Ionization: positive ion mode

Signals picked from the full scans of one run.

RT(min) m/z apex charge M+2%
17.22 565.517 1.6e2 - -
17.22 512.389 1.4e2 - -
17.23 574.500 1.8e2 - -
17.23 664.630 1.4e2 - -
17.23 556.432 1.7e2 - -
17.23 554.527 1.7e2 - -
17.23 615.489 1.7e2 - -
17.23 509.450 1.4e2 - -
17.24 550.500 2.6e2 - -
17.24 600.483 1.9e2 - -
17.24 510.471 1.9e2 - -
17.24 591.526 1.7e2 - -
17.24 610.589 1.5e2 - -
17.25 536.487 2.4e2 - -
17.25 508.454 1.9e2 - -
17.25 498.379 1.6e2 - -
17.25 700.549 1.6e2 - -
17.25 531.419 1.6e2 - -
17.26 568.546 1.8e2 1 -
17.28 570.438 2.1e2 - -
17.28 441.338 1.5e2 - -
17.28 580.545 2.3e2 - -
17.28 699.183 1.4e2 - -
17.29 698.182 1.9e2 - -
17.29 574.493 1.9e2 - -
17.29 410.336 1.8e2 1 -
17.29 551.496 1.4e2 - -
17.30 684.168 6.7e2 1 53
17.30 624.604 1.4e2 - -
17.31 468.394 1.8e2 - -
17.31 577.514 1.4e2 - -
17.32 452.390 1.5e2 - -
17.32 480.423 1.4e2 - -
17.33 570.444 2.2e2 - -
17.34 454.363 2.2e2 - -
17.34 636.599 2.1e2 - -
17.34 485.365 1.5e2 - -
17.34 519.429 1.4e2 - -
17.34 702.515 1.5e2 - -
17.34 563.495 1.5e2 - -
